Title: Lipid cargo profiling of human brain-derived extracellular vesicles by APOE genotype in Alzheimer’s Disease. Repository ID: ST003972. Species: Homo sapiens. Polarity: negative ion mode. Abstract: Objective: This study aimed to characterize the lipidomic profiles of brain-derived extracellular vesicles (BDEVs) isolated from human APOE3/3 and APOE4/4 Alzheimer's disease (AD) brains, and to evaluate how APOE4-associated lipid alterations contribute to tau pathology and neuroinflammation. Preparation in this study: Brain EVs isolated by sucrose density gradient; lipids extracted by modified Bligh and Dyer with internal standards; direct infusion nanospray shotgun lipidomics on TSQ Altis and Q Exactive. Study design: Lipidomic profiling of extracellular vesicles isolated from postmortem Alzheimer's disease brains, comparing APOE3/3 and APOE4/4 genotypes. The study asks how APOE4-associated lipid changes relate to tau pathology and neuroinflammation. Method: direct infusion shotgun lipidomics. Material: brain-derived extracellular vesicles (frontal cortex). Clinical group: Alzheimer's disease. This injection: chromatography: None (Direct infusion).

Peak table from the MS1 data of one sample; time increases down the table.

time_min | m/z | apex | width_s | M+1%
2.34 | 622.337 | 6.7e4 | 5 | -
2.34 | 845.568 | 6.7e4 | 7 | -
2.34 | 821.633 | 6.7e4 | 16 | -
2.34 | 801.513 | 6.6e4 | 4 | -
2.34 | 564.296 | 6.0e4 | 12 | -
2.34 | 752.562 | 5.8e4 | 7 | -
2.34 | 930.501 | 5.5e4 | 3 | -
2.34 | 634.374 | 4.9e4 | 5 | -
2.35 | 740.013 | 7.4e4 | 6 | -
2.35 | 670.567 | 7.1e4 | 21 | -
2.36 | 763.527 | 7.3e4 | 13 | -
2.36 | 827.494 | 6.1e4 | 17 | -
2.36 | 752.502 | 5.7e4 | 6 | -
2.37 | 779.581 | 6.3e4 | 7 | -
2.37 | 662.369 | 6.3e4 | 11 | -
2.38 | 776.945 | 6.3e4 | 13 | -
2.38 | 940.832 | 6.1e4 | 3 | -
2.39 | 726.948 | 6.6e4 | 17 | -
2.39 | 899.532 | 5.2e4 | 4 | -
2.39 | 716.416 | 5.0e4 | 3 | -
2.41 | 872.641 | 5.6e4 | 4 | -
2.42 | 653.494 | 5.3e4 | 9 | -
2.42 | 741.507 | 5.0e4 | 5 | -
2.42 | 779.546 | 6.8e4 | 4 | -
2.42 | 682.509 | 6.5e4 | 9 | -
2.42 | 783.540 | 5.2e4 | 5 | -
2.42 | 694.958 | 5.1e4 | 5 | -
2.42 | 754.577 | 4.9e4 | 4 | -
2.42 | 680.380 | 4.7e4 | 3 | -
2.43 | 620.358 | 6.9e4 | 8 | -
2.43 | 918.545 | 6.4e4 | 8 | -
2.44 | 745.524 | 5.7e4 | 10 | -
2.45 | 805.524 | 4.5e4 | 3 | -
2.46 | 571.498 | 6.0e4 | 9 | -
2.46 | 624.955 | 5.6e4 | 3 | -
2.47 | 728.526 | 7.4e4 | 12 | -
2.47 | 919.677 | 6.2e4 | 4 | -
2.47 | 583.288 | 5.9e4 | 4 | -
2.47 | 567.437 | 5.8e4 | 6 | -
2.47 | 727.476 | 5.6e4 | 6 | -
2.47 | 821.859 | 4.7e4 | 5 | -
2.47 | 638.369 | 4.5e4 | 9 | -
2.48 | 617.522 | 5.5e4 | 14 | -
2.49 | 889.579 | 4.8e4 | 13 | -
2.49 | 560.300 | 6.2e4 | 9 | -
2.49 | 893.540 | 5.7e4 | 9 | -
2.49 | 705.437 | 5.6e4 | 5 | -
2.49 | 830.520 | 5.0e4 | 3 | -
2.49 | 710.473 | 4.2e4 | 4 | -
2.50 | 853.849 | 5.6e4 | 7 | -
2.51 | 588.332 | 6.5e4 | 9 | -
2.51 | 793.505 | 6.4e4 | 9 | -
2.51 | 912.491 | 6.2e4 | 4 | -
2.55 | 776.945 | 6.8e4 | 6 | -
2.55 | 903.610 | 6.3e4 | 3 | -
2.55 | 886.511 | 4.9e4 | 5 | -
2.55 | 950.535 | 4.1e4 | 3 | -
2.56 | 736.489 | 7.2e4 | 7 | -
2.56 | 678.400 | 6.9e4 | 29 | -
2.56 | 625.946 | 6.8e4 | 7 | -
2.56 | 794.952 | 6.3e4 | 10 | -
2.56 | 694.958 | 5.3e4 | 5 | -
2.56 | 806.573 | 4.5e4 | 3 | -
2.56 | 651.390 | 7.5e4 | 7 | -
2.56 | 810.948 | 6.3e4 | 18 | -
2.56 | 872.532 | 5.7e4 | 9 | -
2.56 | 830.594 | 4.4e4 | 8 | -
2.57 | 904.952 | 5.7e4 | 15 | -
2.58 | 742.501 | 6.6e4 | 8 | -
2.58 | 698.975 | 6.4e4 | 9 | -
2.58 | 988.847 | 6.0e4 | 8 | -
2.58 | 768.960 | 4.7e4 | 3 | -
2.59 | 763.528 | 5.8e4 | 6 | -
2.59 | 805.524 | 4.6e4 | 5 | -
2.59 | 709.443 | 4.4e4 | 5 | -
2.59 | 934.946 | 4.1e4 | 5 | -
2.60 | 624.353 | 5.4e4 | 7 | -
2.60 | 682.509 | 5.3e4 | 6 | -
2.60 | 783.539 | 5.2e4 | 5 | -
2.60 | 779.545 | 5.1e4 | 3 | -
2.61 | 631.510 | 6.8e4 | 20 | -
2.61 | 752.502 | 6.2e4 | 5 | -
2.61 | 700.990 | 6.0e4 | 3 | -
2.61 | 745.524 | 5.9e4 | 5 | -
2.61 | 588.332 | 5.2e4 | 4 | -
2.61 | 798.554 | 4.9e4 | 6 | -
2.62 | 727.530 | 5.7e4 | 4 | -
2.62 | 845.614 | 5.5e4 | 4 | -
2.62 | 686.605 | 5.3e4 | 4 | -
2.65 | 752.562 | 6.4e4 | 20 | -
2.65 | 818.551 | 5.5e4 | 4 | -
2.65 | 925.928 | 4.7e4 | 2 | -
2.67 | 765.529 | 5.8e4 | 7 | -
2.68 | 671.467 | 5.8e4 | 9 | -
2.68 | 930.502 | 5.4e4 | 3 | -
2.70 | 842.520 | 7.4e4 | 7 | -
2.70 | 622.337 | 7.3e4 | 17 | -
2.70 | 594.380 | 7.2e4 | 11 | -
2.70 | 870.626 | 7.0e4 | 5 | -
2.70 | 662.369 | 6.5e4 | 4 | -
2.70 | 974.792 | 6.1e4 | 7 | -
2.70 | 874.512 | 5.5e4 | 7 | -
2.70 | 729.546 | 5.3e4 | 9 | -
2.70 | 808.529 | 7.2e4 | 10 | -
2.70 | 779.581 | 7.2e4 | 16 | -
2.70 | 638.369 | 7.1e4 | 5 | -
2.70 | 931.641 | 6.2e4 | 5 | -
2.70 | 669.298 | 5.9e4 | 8 | -
2.70 | 903.610 | 5.8e4 | 7 | -
2.70 | 729.385 | 5.7e4 | 3 | -
2.70 | 695.416 | 5.7e4 | 5 | -
2.70 | 889.582 | 5.4e4 | 4 | -
2.70 | 578.347 | 5.0e4 | 7 | -
2.71 | 899.533 | 7.4e4 | 7 | -
2.71 | 575.483 | 7.3e4 | 13 | -
2.71 | 783.539 | 7.1e4 | 5 | -
2.71 | 785.520 | 6.9e4 | 5 | -
2.71 | 583.289 | 6.9e4 | 15 | -
2.71 | 648.354 | 6.8e4 | 28 | -
2.71 | 830.557 | 6.7e4 | 9 | -
2.71 | 652.384 | 6.2e4 | 9 | -
2.71 | 770.507 | 5.9e4 | 7 | -
2.71 | 559.288 | 5.7e4 | 3 | -
2.71 | 571.498 | 5.5e4 | 4 | -
2.71 | 919.676 | 5.3e4 | 8 | -
2.71 | 741.507 | 5.2e4 | 6 | -
2.72 | 850.640 | 7.4e4 | 20 | -
2.72 | 664.349 | 7.1e4 | 19 | -
2.72 | 599.322 | 7.0e4 | 19 | -
2.72 | 872.532 | 6.5e4 | 4 | -
2.72 | 843.522 | 6.4e4 | 7 | -
2.72 | 624.353 | 5.4e4 | 4 | -
2.73 | 726.948 | 6.3e4 | 5 | -
2.74 | 940.833 | 5.0e4 | 4 | -
2.75 | 780.571 | 6.4e4 | 5 | -
2.75 | 872.568 | 6.0e4 | 3 | -
2.76 | 580.364 | 6.4e4 | 5 | -
2.76 | 908.927 | 6.0e4 | 4 | -
2.76 | 810.495 | 5.4e4 | 4 | -
2.78 | 681.580 | 7.2e4 | 12 | -
2.78 | 736.488 | 6.6e4 | 8 | -
2.78 | 660.556 | 6.2e4 | 3 | -
2.84 | 700.990 | 7.4e4 | 10 | -
2.84 | 745.560 | 6.6e4 | 4 | -
2.84 | 575.483 | 5.8e4 | 3 | -
2.85 | 899.513 | 7.4e4 | 17 | -
2.85 | 704.380 | 6.9e4 | 4 | -
2.85 | 698.473 | 6.6e4 | 9 | -
2.85 | 858.626 | 6.3e4 | 13 | -
2.85 | 794.952 | 5.2e4 | 4 | -
2.86 | 669.298 | 6.9e4 | 4 | -
2.86 | 936.844 | 5.9e4 | 3 | -
2.86 | 974.791 | 5.9e4 | 5 | -
2.88 | 727.530 | 7.5e4 | 29 | -
2.88 | 590.348 | 7.0e4 | 8 | -
2.88 | 638.369 | 6.7e4 | 9 | -
2.88 | 599.322 | 6.4e4 | 13 | -
2.88 | 746.512 | 5.8e4 | 6 | -
2.88 | 670.567 | 5.3e4 | 5 | -
2.88 | 645.553 | 5.2e4 | 3 | -
2.89 | 581.330 | 7.2e4 | 30 | -
2.89 | 827.566 | 7.1e4 | 41 | -
2.89 | 872.569 | 6.6e4 | 5 | -
2.89 | 580.364 | 6.5e4 | 15 | -
2.89 | 742.499 | 6.3e4 | 16 | -
2.89 | 988.847 | 6.0e4 | 15 | -
2.89 | 594.964 | 5.3e4 | 3 | -
2.90 | 830.520 | 7.2e4 | 12 | -
2.90 | 638.333 | 5.4e4 | 5 | -
2.90 | 754.578 | 5.0e4 | 4 | -
2.90 | 883.519 | 5.0e4 | 4 | -
2.90 | 791.542 | 6.8e4 | 4 | -
2.92 | 585.436 | 7.3e4 | 20 | -
2.92 | 848.655 | 7.2e4 | 12 | -
2.92 | 908.927 | 7.1e4 | 8 | -
2.92 | 919.678 | 6.1e4 | 3 | -
2.92 | 596.322 | 4.4e4 | 4 | -
2.93 | 732.411 | 6.9e4 | 5 | -
2.93 | 825.582 | 6.0e4 | 6 | -
2.94 | 925.929 | 7.2e4 | 20 | -
2.94 | 854.557 | 6.9e4 | 18 | -
2.94 | 729.385 | 6.2e4 | 3 | -
2.94 | 783.539 | 6.2e4 | 18 | -
2.94 | 580.965 | 5.3e4 | 4 | -
2.94 | 936.845 | 5.2e4 | 3 | -
2.97 | 863.615 | 4.6e4 | 5 | -
2.97 | 700.990 | 7.5e4 | 7 | -
2.97 | 860.539 | 7.3e4 | 25 | -
2.97 | 745.524 | 6.7e4 | 20 | -
2.97 | 764.560 | 6.6e4 | 16 | -
2.97 | 677.493 | 6.5e4 | 3 | -
2.97 | 587.309 | 6.1e4 | 8 | -
2.97 | 787.857 | 5.5e4 | 5 | -
2.97 | 645.554 | 5.2e4 | 2 | -
2.98 | 788.585 | 7.5e4 | 4 | -
2.98 | 578.348 | 5.7e4 | 7 | -
2.99 | 804.957 | 5.3e4 | 8 | -
2.99 | 745.561 | 5.0e4 | 4 | -
3.00 | 861.664 | 7.3e4 | 13 | -
3.02 | 858.626 | 6.9e4 | 13 | -
